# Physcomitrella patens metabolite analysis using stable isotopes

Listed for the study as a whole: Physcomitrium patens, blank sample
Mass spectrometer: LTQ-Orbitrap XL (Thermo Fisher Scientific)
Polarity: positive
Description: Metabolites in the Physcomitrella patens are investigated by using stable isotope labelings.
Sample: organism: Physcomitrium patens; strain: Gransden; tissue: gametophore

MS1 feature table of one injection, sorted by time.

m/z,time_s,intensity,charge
262.212,1211,3.8e5,-
263.215,1211,1.7e5,-
377.144,1211,1.7e5,-
259.202,1212,8.9e5,-
393.185,1212,3.4e5,-
392.182,1212,3.3e5,-
394.188,1212,2.6e5,-
395.192,1212,1.9e5,-
712.301,1212,1.4e5,-
363.165,1214,3.9e5,-
364.168,1214,3.8e5,-
381.176,1214,3.4e5,-
382.179,1214,2.6e5,-
365.172,1214,1.9e5,1
398.202,1214,1.6e5,-
346.132,1217,2.3e5,1
232.118,1217,1.7e5,-
147.044,1217,1.6e5,-
481.165,1219,6.8e5,-
482.168,1219,5.4e5,-
480.162,1219,5.1e5,-
483.172,1219,3.5e5,-
309.108,1219,2.3e5,-
484.175,1219,2.2e5,1
310.111,1219,2.1e5,-
399.092,1220,1.6e5,-
672.287,1220,1.6e5,-
388.181,1222,5.7e5,-
389.184,1222,2.7e5,-
706.331,1222,1.5e5,1
705.327,1222,1.5e5,-
161.117,1223,7.2e5,1
340.197,1223,5.8e5,-
143.107,1223,4.5e5,1
434.129,1223,3.3e5,-
341.200,1223,3.3e5,-
435.133,1223,3.1e5,1
476.307,1223,2.4e5,1
323.170,1223,1.8e5,-
391.160,1223,1.7e5,1
401.127,1226,9.8e5,-
280.121,1226,9.6e5,1
402.131,1226,5.8e5,-
403.134,1226,3.1e5,-
492.216,1226,1.9e5,-
493.219,1226,1.7e5,-
491.213,1226,1.7e5,-
152.071,1226,1.7e5,-
225.149,1226,1.5e5,-
451.191,1228,2.3e5,-
450.187,1228,2.0e5,-
452.194,1228,1.9e5,-
453.197,1228,1.6e5,-
147.138,1230,1.0e6,-
290.160,1230,6.2e5,-
291.163,1230,3.0e5,1
439.182,1232,6.2e5,1
129.127,1234,4.8e5,1
311.198,1234,4.5e5,1
326.217,1234,4.4e5,-
327.221,1234,2.8e5,-
111.117,1234,2.3e5,-
337.092,1234,2.3e5,-
667.261,1234,2.1e5,1
618.378,1234,1.9e5,-
617.375,1234,1.8e5,-
699.327,1234,1.8e5,1
474.205,1234,1.5e5,-
763.249,1236,2.3e5,1
762.245,1236,1.9e5,-
637.251,1238,2.0e5,-
309.203,1239,4.8e5,-
277.231,1239,4.5e5,-
310.206,1239,2.0e5,1
278.234,1239,1.7e5,-
473.192,1239,1.5e5,1
332.153,1242,9.9e5,1
346.132,1242,6.8e5,1
469.165,1244,8.1e5,-
470.168,1244,6.8e5,-
468.161,1244,5.3e5,-
471.171,1244,4.6e5,-
669.277,1244,3.6e5,-
472.175,1244,2.6e5,-
653.282,1246,4.2e5,1
670.280,1246,3.4e5,-
672.287,1246,3.4e5,-
671.284,1246,3.4e5,-
673.290,1246,2.4e5,-
674.294,1246,1.7e5,1
307.175,1248,3.0e5,-
145.122,1248,2.1e5,-
308.179,1248,1.5e5,-
350.207,1250,4.8e5,-
459.214,1250,3.6e5,-
351.211,1250,2.8e5,-
460.217,1250,2.4e5,1
440.200,1250,2.2e5,-
424.181,1250,2.2e5,-
439.196,1250,2.0e5,-
